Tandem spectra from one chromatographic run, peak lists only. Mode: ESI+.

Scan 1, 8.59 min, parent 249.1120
118.078 : 12.0
129.070 : 9.6
131.085 : 16.9
143.085 : 5.8
145.064 : 4.8
157.065 : 6.8
159.080 : 39.7
161.096 : 75.7
162.099 : 4.7
171.080 : 7.2
187.075 : 26.4
189.091 : 15.1
199.075 : 4.7
204.078 : 19.1
216.078 : 6.5
221.117 : 6.2
231.101 : 15.3
249.112 : 100.0

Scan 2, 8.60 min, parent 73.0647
55.054 : 12.0
56.735 : 12.6
73.065 : 100.0

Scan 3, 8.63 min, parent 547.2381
69.033 : 3.9
97.028 : 3.8
170.057 : 11.9
182.057 : 14.0
185.080 : 5.5
197.081 : 100.0
198.083 : 3.2
209.081 : 6.8
239.091 : 6.4
253.143 : 4.4
263.091 : 6.5

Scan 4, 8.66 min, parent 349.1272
65.038 : 11.7
93.033 : 19.0
111.044 : 15.2
125.059 : 66.6
140.948 : 3.8
145.957 : 5.7
153.054 : 100.0
154.912 : 4.8
156.800 : 4.1

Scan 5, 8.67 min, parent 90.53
56.965 : 100.0
65.039 : 33.1
70.012 : 7.5
72.081 : 32.4

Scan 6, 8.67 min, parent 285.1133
62.999 : 3.9
98.984 : 6.5
133.064 : 3.6
161.060 : 18.2
161.095 : 4.9
162.067 : 21.0
214.029 : 8.8
229.052 : 100.0
230.055 : 5.0
253.085 : 8.9
285.113 : 4.7

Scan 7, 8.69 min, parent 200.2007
55.935 : 9.0
69.070 : 10.5
70.958 : 19.5
74.096 : 4.1
88.968 : 8.7
89.940 : 8.9
96.961 : 27.0
107.950 : 7.9
113.964 : 5.6
114.971 : 6.0
117.935 : 22.8
128.951 : 100.0
135.945 : 13.9
137.964 : 9.5
158.961 : 21.2
159.945 : 4.9
181.086 : 5.2
200.201 : 16.1

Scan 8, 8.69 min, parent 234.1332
83.049 : 5.7
101.059 : 5.4
111.044 : 23.9
155.070 : 39.1
173.080 : 64.7
174.085 : 3.6
189.021 : 4.2
199.097 : 9.6
217.049 : 3.1
217.106 : 100.0
218.111 : 9.3

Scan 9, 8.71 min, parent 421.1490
107.049 : 8.5
137.059 : 16.1
149.059 : 8.7
152.046 : 6.1
153.054 : 7.4
161.059 : 7.5
167.070 : 77.3
181.050 : 9.4
191.070 : 8.3
207.065 : 24.3
223.133 : 31.4
224.136 : 6.6
249.112 : 100.0
250.115 : 5.5
251.070 : 6.1
286.118 : 7.8
340.093 : 5.0
341.100 : 5.2

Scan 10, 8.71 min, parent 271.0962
91.054 : 17.8
119.049 : 21.4
137.060 : 13.5
153.069 : 18.4
155.085 : 17.8
165.070 : 70.7
181.065 : 10.5
183.080 : 87.4
193.065 : 43.6
197.081 : 10.8
207.044 : 11.2
211.075 : 100.0
212.081 : 14.8
221.060 : 32.3
225.091 : 12.7
239.070 : 15.8
242.094 : 11.1
271.096 : 65.3

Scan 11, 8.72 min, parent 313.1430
91.054 : 100.0
92.057 : 5.0
149.023 : 45.2
151.039 : 11.7
281.079 : 7.6

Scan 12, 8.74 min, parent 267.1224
98.984 : 11.0
131.085 : 9.5
159.081 : 19.7
161.096 : 9.2
177.091 : 3.3
179.070 : 3.5
187.075 : 22.9
189.091 : 11.1
195.102 : 4.6
204.078 : 4.3
219.101 : 3.3
221.080 : 5.3
231.101 : 9.0
249.112 : 100.0
250.116 : 9.4

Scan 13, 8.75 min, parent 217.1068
55.054 : 3.1
69.070 : 6.9
83.049 : 25.2
89.060 : 3.1
101.060 : 7.5
111.044 : 57.3
155.070 : 100.0
173.081 : 85.4
174.085 : 6.5
199.097 : 6.8
217.106 : 58.9

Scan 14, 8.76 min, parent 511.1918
132.996 : 6.0
135.044 : 6.4
137.059 : 83.1
149.059 : 8.6
151.039 : 5.8
167.070 : 100.0
177.054 : 5.7
265.086 : 23.7
285.112 : 9.8
297.112 : 24.7
301.110 : 5.8
440.277 : 6.6

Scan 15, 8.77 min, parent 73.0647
56.454 : 11.9
65.214 : 12.7
73.065 : 100.0

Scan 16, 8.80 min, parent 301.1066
91.054 : 13.4
119.049 : 15.1
137.059 : 7.2
149.059 : 11.0
165.070 : 7.2
177.070 : 7.8
181.064 : 52.9
183.081 : 6.9
195.081 : 34.8
198.067 : 14.0
209.060 : 9.3
211.076 : 9.1
213.090 : 49.5
223.076 : 28.5
226.062 : 27.1
241.086 : 62.7
258.091 : 9.5
301.107 : 100.0

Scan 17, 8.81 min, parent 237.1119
89.059 : 19.2
131.085 : 9.7
151.039 : 32.9
154.966 : 7.8
159.080 : 9.3
161.060 : 7.6
163.075 : 15.3
174.067 : 18.9
182.057 : 6.7
183.065 : 16.2
187.039 : 7.0
189.091 : 94.7
190.094 : 15.3
191.070 : 18.8
201.055 : 8.8
201.091 : 44.6
219.067 : 31.1
219.101 : 100.0

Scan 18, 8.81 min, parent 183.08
72.937 : 4.2
77.038 : 10.6
95.049 : 62.6
97.969 : 8.6
98.984 : 100.0
113.963 : 27.1
123.044 : 44.4
127.015 : 33.0
140.047 : 18.3
141.958 : 14.5
155.047 : 13.0
155.070 : 30.0

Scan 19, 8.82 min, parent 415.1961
69.070 : 3.1
137.059 : 3.4
170.057 : 26.1
182.057 : 12.7
185.081 : 11.1
197.081 : 100.0
198.083 : 5.8
238.120 : 35.5
253.143 : 20.2

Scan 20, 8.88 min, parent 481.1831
61.972 : 5.0
137.059 : 100.0
145.063 : 5.6
153.055 : 7.8
161.059 : 5.4
166.198 : 4.9
167.070 : 56.2
181.049 : 11.8
197.083 : 8.3
249.848 : 6.3
265.084 : 7.0
285.112 : 6.1
295.097 : 6.0
297.111 : 6.9

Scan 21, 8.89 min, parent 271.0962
91.054 : 12.6
119.049 : 13.6
137.060 : 15.6
153.070 : 15.8
155.085 : 21.6
165.070 : 50.9
183.080 : 81.6
193.064 : 27.2
197.081 : 11.9
207.044 : 4.6
211.075 : 100.0
212.081 : 15.6
221.060 : 24.8
225.090 : 6.0
239.070 : 15.9
242.093 : 9.8
243.101 : 10.5
271.096 : 42.2

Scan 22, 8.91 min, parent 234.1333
83.049 : 4.8
100.112 : 10.0
101.059 : 9.2
111.044 : 22.2
155.070 : 40.6
163.005 : 3.1
173.081 : 56.4
189.021 : 8.0
199.097 : 3.6
217.106 : 100.0
218.110 : 8.3

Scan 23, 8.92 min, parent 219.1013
57.070 : 3.0
89.060 : 12.0
129.069 : 7.3
131.085 : 20.4
141.070 : 13.8
141.958 : 3.4
157.065 : 14.2
159.080 : 23.6
169.065 : 10.9
174.067 : 27.7
175.074 : 7.0
186.067 : 6.7
189.091 : 100.0
190.094 : 3.5
191.106 : 6.8
201.091 : 38.9
219.101 : 78.0

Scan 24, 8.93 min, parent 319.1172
137.059 : 4.1
149.059 : 36.8
151.039 : 66.1
152.042 : 3.6
177.054 : 100.0
178.058 : 6.6
181.064 : 3.5
213.091 : 6.0
241.086 : 8.7
273.111 : 7.8

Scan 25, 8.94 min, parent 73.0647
53.581 : 8.0
55.054 : 10.5
73.065 : 100.0

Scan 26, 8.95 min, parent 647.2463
137.059 : 31.7
183.081 : 12.7
192.114 : 3.6
204.142 : 3.7
211.075 : 15.1
221.060 : 17.6
226.774 : 3.4
239.071 : 4.5
265.087 : 4.8
271.096 : 100.0
272.099 : 5.7
309.114 : 4.3
341.141 : 4.5
346.732 : 3.6
350.699 : 3.4
537.248 : 3.7

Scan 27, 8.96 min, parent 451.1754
137.060 : 12.3
182.057 : 7.4
197.081 : 100.0
198.084 : 15.6
253.144 : 4.9

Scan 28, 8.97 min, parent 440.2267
133.065 : 9.9
137.059 : 26.4
147.044 : 11.6
151.039 : 12.3
151.075 : 5.1
161.060 : 9.4
162.068 : 16.5
163.075 : 21.8
167.070 : 100.0
179.070 : 4.1
193.086 : 25.2
194.092 : 3.2
206.094 : 16.7
261.112 : 4.5
299.091 : 25.4
311.092 : 14.8
329.102 : 12.5
355.081 : 4.1

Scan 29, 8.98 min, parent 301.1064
119.049 : 5.8
137.060 : 10.0
149.059 : 45.8
151.039 : 34.8
153.070 : 3.5
177.054 : 100.0
178.057 : 4.1
181.064 : 24.0
195.081 : 10.9
198.068 : 5.8
209.060 : 6.0
213.091 : 19.4
223.075 : 6.1
226.063 : 6.1
241.085 : 29.1
273.111 : 3.3
286.084 : 3.5
301.107 : 34.4

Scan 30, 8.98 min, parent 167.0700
73.065 : 10.2
79.054 : 6.6
84.960 : 100.0
107.049 : 5.0
107.085 : 4.4
111.020 : 7.8
121.101 : 4.8
125.986 : 4.7
135.044 : 4.5
149.024 : 7.3
167.070 : 51.0

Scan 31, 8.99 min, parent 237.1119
131.049 : 6.6
131.085 : 14.5
141.070 : 8.3
151.039 : 7.1
157.065 : 11.9
159.080 : 18.4
169.065 : 8.1
174.067 : 19.9
175.075 : 8.6
186.067 : 5.8
189.091 : 91.6
190.094 : 10.5
191.070 : 9.3
191.107 : 8.7
201.091 : 35.1
219.066 : 6.5
219.101 : 100.0
220.105 : 9.8

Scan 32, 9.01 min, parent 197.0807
73.028 : 9.6
81.070 : 10.5
91.054 : 10.0
95.086 : 10.8
109.065 : 12.2
113.963 : 22.8
115.964 : 11.6
125.060 : 26.1
126.955 : 11.7
137.060 : 18.2
151.039 : 57.4
151.076 : 5.4
155.070 : 12.5
167.070 : 31.6
179.070 : 27.8
179.107 : 9.0
182.057 : 100.0
197.081 : 46.6

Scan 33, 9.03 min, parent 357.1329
118.078 : 13.4
137.060 : 20.9
153.054 : 5.7
160.124 : 4.1
161.096 : 100.0
162.100 : 15.7
163.039 : 4.0
175.039 : 22.9
176.119 : 28.5
177.091 : 35.1
177.123 : 3.4
195.066 : 4.9
249.185 : 70.2
250.188 : 24.9
286.120 : 21.5
339.087 : 3.9

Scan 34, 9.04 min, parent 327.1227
75.026 : 10.5
91.054 : 7.3
98.984 : 100.0
135.102 : 6.0
137.059 : 27.1
149.058 : 7.0
154.834 : 7.3
157.084 : 8.2
157.964 : 8.8
161.059 : 7.2
174.152 : 7.4
180.231 : 6.2
233.037 : 8.8
249.091 : 13.7
299.127 : 8.8

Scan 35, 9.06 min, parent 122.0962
56.965 : 40.7
61.007 : 87.8
70.013 : 100.0
77.020 : 4.0
79.018 : 36.3
86.025 : 3.6
88.023 : 3.2
95.049 : 4.5
122.096 : 22.5

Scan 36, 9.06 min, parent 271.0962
91.054 : 10.6
119.049 : 8.1
137.059 : 5.9
153.070 : 7.5
155.085 : 5.9
165.070 : 47.9
181.064 : 8.2
183.080 : 71.0
193.064 : 39.8
207.043 : 5.8
211.075 : 100.0
212.081 : 10.0
221.060 : 21.2
225.093 : 7.6
239.069 : 8.6
242.094 : 6.1
243.101 : 6.9
271.095 : 52.5

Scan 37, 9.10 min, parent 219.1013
89.060 : 4.4
129.070 : 8.1
131.085 : 18.5
141.070 : 11.1
157.065 : 11.7
158.072 : 3.1
159.080 : 22.9
169.065 : 9.1
170.073 : 4.6
174.067 : 30.1
175.074 : 8.2
186.067 : 7.5
189.091 : 100.0
190.094 : 9.6
191.106 : 8.3
201.091 : 41.0
202.095 : 4.1
219.101 : 74.5

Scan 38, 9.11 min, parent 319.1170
133.029 : 8.3
137.060 : 70.8
139.039 : 10.5
149.060 : 35.5
151.039 : 55.0
151.075 : 4.2
153.055 : 11.6
165.054 : 18.7
177.055 : 100.0
197.060 : 8.5
209.059 : 4.5
213.090 : 3.4
225.055 : 12.7
229.086 : 13.7
241.086 : 10.3
257.080 : 4.9
269.081 : 5.0
273.112 : 3.9

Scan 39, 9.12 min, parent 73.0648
50.026 : 7.5
54.307 : 7.5
55.054 : 9.5
59.173 : 8.2
70.566 : 9.0
71.246 : 9.2
73.065 : 100.0

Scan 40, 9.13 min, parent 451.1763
95.118 : 3.0
137.060 : 100.0
151.075 : 4.4
153.055 : 8.0
167.070 : 6.5
181.050 : 25.9
197.080 : 6.9
208.073 : 17.4
221.057 : 6.9
222.995 : 3.6
226.084 : 4.4
253.089 : 4.8
285.112 : 7.5
410.308 : 5.1

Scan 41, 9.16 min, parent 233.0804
82.984 : 4.7
83.049 : 6.6
111.044 : 24.0
154.062 : 24.9
155.070 : 40.5
173.081 : 68.6
199.096 : 9.7
217.107 : 100.0

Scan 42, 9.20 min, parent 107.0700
79.054 : 41.4
91.054 : 100.0
93.057 : 39.1
105.070 : 20.8

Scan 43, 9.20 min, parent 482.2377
137.059 : 46.5
151.075 : 11.0
153.054 : 9.6
155.070 : 16.1
161.059 : 13.9
167.070 : 44.5
175.075 : 9.3
181.086 : 92.3
189.091 : 100.0
207.101 : 24.9
257.116 : 8.8
285.111 : 33.7
311.127 : 9.5
315.122 : 17.1
317.137 : 27.4
343.153 : 18.2
360.155 : 26.3
361.163 : 36.0

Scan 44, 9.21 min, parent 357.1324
118.077 : 8.2
137.060 : 86.8
161.059 : 9.7
161.096 : 100.0
162.099 : 9.7
175.075 : 11.9
176.120 : 25.2
177.055 : 9.2
177.091 : 34.8
203.070 : 34.7
215.070 : 10.1
247.075 : 10.2
249.090 : 7.9
249.185 : 69.2
250.188 : 23.3
277.086 : 22.9
279.102 : 9.2
307.096 : 8.3

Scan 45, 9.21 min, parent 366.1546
137.060 : 100.0
163.075 : 24.2
180.130 : 4.0
181.049 : 84.1
182.053 : 4.5
276.741 : 4.4
313.107 : 36.0

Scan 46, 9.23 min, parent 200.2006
55.935 : 9.6
69.070 : 10.2
70.958 : 16.8
74.096 : 4.9
88.968 : 7.1
89.940 : 7.5
96.961 : 25.3
107.950 : 7.5
111.117 : 4.5
114.971 : 5.9
117.935 : 21.5
117.959 : 5.5
128.951 : 100.0
135.945 : 15.8
137.964 : 7.4
140.046 : 5.3
158.961 : 21.1
200.201 : 18.6

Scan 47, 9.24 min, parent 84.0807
53.912 : 43.3
56.050 : 53.4
67.054 : 49.8
80.927 : 48.9
80.989 : 55.9
84.080 : 100.0

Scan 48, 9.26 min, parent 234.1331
83.049 : 5.1
100.112 : 3.3
101.060 : 9.8
111.044 : 22.1
155.070 : 42.9
173.080 : 57.3
189.021 : 3.5
199.097 : 10.8
217.106 : 100.0
218.111 : 3.3
224.186 : 3.1

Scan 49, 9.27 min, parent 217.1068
55.054 : 3.5
69.070 : 6.4
83.049 : 23.3
101.059 : 11.9
111.044 : 51.3
155.070 : 100.0
173.081 : 78.6
199.097 : 5.8
217.106 : 57.9

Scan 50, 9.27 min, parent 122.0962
56.965 : 39.4
61.007 : 79.2
70.013 : 100.0
77.020 : 4.4
79.018 : 36.0
79.054 : 3.3
81.070 : 3.9
86.025 : 3.7
95.049 : 3.0
122.096 : 24.1

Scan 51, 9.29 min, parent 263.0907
113.059 : 9.0
191.034 : 100.0
192.037 : 9.0
208.109 : 8.8
217.086 : 9.4
245.080 : 14.0
263.091 : 75.8

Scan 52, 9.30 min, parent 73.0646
54.102 : 8.0
54.923 : 9.8
55.347 : 12.0
58.324 : 8.6
60.422 : 11.2
62.992 : 9.2
73.065 : 100.0

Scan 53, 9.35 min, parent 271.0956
91.054 : 9.9
119.049 : 28.4
137.060 : 9.8
149.060 : 11.8
153.069 : 7.8
155.085 : 20.8
165.070 : 81.0
181.065 : 6.9
183.080 : 90.5
193.064 : 42.1
211.075 : 100.0
212.082 : 8.0
221.059 : 29.6
225.091 : 9.8
239.069 : 19.1
242.093 : 20.8
243.102 : 10.5
271.096 : 56.9

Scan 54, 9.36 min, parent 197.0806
72.937 : 7.0
73.028 : 10.9
81.070 : 20.0
95.085 : 18.9
109.065 : 40.6
113.964 : 63.0
115.964 : 29.6
121.101 : 9.1
125.060 : 33.6
126.955 : 17.6
137.059 : 100.0
137.096 : 7.6
151.039 : 96.7
155.071 : 19.5
157.084 : 7.4
179.070 : 69.4
182.057 : 7.7
197.081 : 30.3

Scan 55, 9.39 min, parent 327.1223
98.984 : 100.0
133.064 : 7.2
137.059 : 69.8
151.039 : 12.1
155.043 : 6.2
163.075 : 13.7
192.202 : 5.8
233.037 : 6.6
283.096 : 7.2
299.126 : 7.9

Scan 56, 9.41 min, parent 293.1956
101.059 : 28.5
111.007 : 3.0
115.038 : 19.8
127.032 : 3.2
129.018 : 7.9
137.818 : 3.0
157.049 : 100.0
178.997 : 4.2
216.768 : 3.8

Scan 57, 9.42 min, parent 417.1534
153.054 : 4.9
167.070 : 100.0
168.124 : 3.0
173.059 : 26.6
181.049 : 35.5
191.070 : 12.8
205.085 : 5.4
233.081 : 11.4
279.225 : 3.1
279.781 : 3.6

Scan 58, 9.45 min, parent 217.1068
69.070 : 6.8
83.049 : 22.1
101.060 : 8.0
111.044 : 52.3
155.070 : 100.0
156.073 : 3.8
173.081 : 73.3
174.085 : 3.5
199.096 : 9.4
217.106 : 60.5

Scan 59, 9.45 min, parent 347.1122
75.026 : 55.7
117.073 : 8.1
131.049 : 6.1
137.060 : 28.8
149.060 : 23.6
151.039 : 100.0
153.054 : 10.2
177.054 : 23.0
205.049 : 5.5
213.090 : 5.4
215.071 : 5.9
223.075 : 7.6
241.086 : 9.0
269.079 : 9.4
286.220 : 28.8
304.229 : 9.5
329.103 : 8.1
330.104 : 7.1

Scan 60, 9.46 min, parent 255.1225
73.065 : 6.2
145.064 : 7.4
151.038 : 6.6
153.054 : 30.5
165.054 : 25.8
167.071 : 6.2
173.060 : 8.3
181.049 : 100.0
182.053 : 5.6
205.086 : 20.6
214.217 : 7.5
237.112 : 72.2
238.116 : 8.0

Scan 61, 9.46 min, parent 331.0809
91.054 : 45.4
98.984 : 24.8
123.044 : 7.3
137.059 : 78.9
149.023 : 34.4
149.060 : 29.7
153.055 : 13.0
154.062 : 100.0
155.038 : 7.1
177.018 : 13.9
181.049 : 9.6
196.007 : 6.5
197.060 : 7.0
316.057 : 28.4
331.080 : 63.2

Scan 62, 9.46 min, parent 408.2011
137.060 : 15.5
151.075 : 13.4
153.055 : 13.1
161.059 : 10.4
163.075 : 15.8
167.070 : 42.4
175.075 : 9.3
181.086 : 100.0
189.091 : 81.7
207.101 : 11.6
253.085 : 12.0
257.117 : 13.6
283.133 : 9.4
285.111 : 37.1
311.128 : 11.4
315.122 : 13.0
317.138 : 24.5
343.154 : 10.5

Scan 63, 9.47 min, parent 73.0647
53.380 : 6.7
53.581 : 6.4
59.303 : 7.2
60.812 : 7.1
64.430 : 7.6
73.065 : 100.0

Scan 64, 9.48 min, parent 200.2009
55.935 : 6.5
69.070 : 7.9
70.958 : 10.9
89.940 : 3.8
96.961 : 26.4
107.951 : 5.2
117.046 : 4.3
117.935 : 19.6
117.960 : 4.2
126.149 : 5.2
126.157 : 7.9
128.951 : 100.0
131.838 : 5.9
131.846 : 6.6
135.945 : 8.4
137.964 : 5.7
158.961 : 22.6
200.201 : 10.6

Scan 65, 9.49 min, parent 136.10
73.065 : 100.0
74.068 : 11.4
89.060 : 22.4
91.054 : 3.7

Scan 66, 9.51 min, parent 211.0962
93.070 : 4.6
95.086 : 6.7
105.033 : 39.5
107.085 : 5.4
109.101 : 6.8
118.017 : 4.8
123.044 : 70.7
127.023 : 20.0
128.951 : 8.2
136.028 : 7.0
149.060 : 100.0
150.063 : 15.5
151.038 : 4.9
165.054 : 58.3
167.070 : 27.1
178.058 : 6.2
192.172 : 5.3
193.086 : 27.4

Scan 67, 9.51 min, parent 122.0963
56.965 : 37.4
61.007 : 83.2
70.013 : 100.0
77.020 : 4.0
79.018 : 36.1
79.054 : 3.7
81.070 : 4.3
95.049 : 3.3
122.096 : 28.2

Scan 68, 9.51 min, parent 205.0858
57.070 : 4.8
117.070 : 23.8
128.951 : 3.2
131.049 : 14.9
145.065 : 33.0
145.930 : 4.5
149.023 : 81.2
150.027 : 3.2
155.049 : 3.5
163.075 : 11.0
163.940 : 3.3
173.060 : 100.0
174.063 : 9.1
177.091 : 4.0
187.076 : 8.5
190.062 : 4.4
205.086 : 77.6

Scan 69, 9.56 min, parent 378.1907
137.060 : 31.5
149.060 : 12.6
151.075 : 100.0
152.079 : 8.2
163.075 : 21.0
167.070 : 22.0
189.091 : 45.5
207.102 : 6.8
227.106 : 18.9
249.091 : 6.4
253.123 : 8.0
255.101 : 37.1
281.117 : 7.7
285.112 : 20.9
287.127 : 69.4
313.142 : 19.6
329.102 : 8.0
332.089 : 6.0

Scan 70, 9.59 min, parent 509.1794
137.060 : 100.0
149.060 : 10.1
161.060 : 13.5
181.050 : 7.7
203.069 : 10.4
204.079 : 9.4
281.143 : 7.0
285.110 : 7.0
297.111 : 7.7
304.157 : 6.4
318.947 : 7.2
340.132 : 9.0
360.813 : 7.3
402.248 : 7.3

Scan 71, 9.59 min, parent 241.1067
59.049 : 11.1
69.070 : 23.0
103.075 : 14.0
140.046 : 11.4
152.046 : 33.8
153.054 : 7.5
163.074 : 8.9
166.062 : 25.4
167.070 : 100.0
181.050 : 9.1
181.086 : 38.6
182.089 : 12.6
191.070 : 76.3
194.059 : 9.8
200.201 : 60.9
222.123 : 7.2
223.096 : 96.7
223.132 : 15.7

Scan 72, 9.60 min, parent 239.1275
59.049 : 22.8
69.070 : 11.3
99.044 : 15.1
105.033 : 34.7
149.060 : 12.8
151.075 : 12.2
156.041 : 8.9
161.096 : 7.2
163.075 : 26.8
166.062 : 32.0
179.070 : 11.3
181.086 : 100.0
182.057 : 11.5
183.065 : 9.2
189.091 : 7.8
193.122 : 15.8
207.065 : 8.1
221.117 : 22.4

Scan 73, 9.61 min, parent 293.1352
89.875 : 5.4
96.983 : 5.8
115.039 : 20.8
129.018 : 15.8
146.181 : 7.7
157.049 : 100.0
158.982 : 7.3
238.120 : 15.0
239.173 : 8.3

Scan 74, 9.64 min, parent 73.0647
55.054 : 10.6
56.537 : 10.7
56.833 : 9.3
61.353 : 9.8
73.065 : 100.0

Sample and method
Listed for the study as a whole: Bacteria, Fungi
Acquired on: Q Exactive Plus
Preparation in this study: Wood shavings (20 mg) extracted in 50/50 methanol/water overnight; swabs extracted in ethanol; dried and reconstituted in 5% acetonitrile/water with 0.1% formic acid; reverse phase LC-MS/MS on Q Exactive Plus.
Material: wood shavings extract
Method: reverse phase LC-MS/MS, Q Exactive Plus
Extract: 50% methanol soak
Project: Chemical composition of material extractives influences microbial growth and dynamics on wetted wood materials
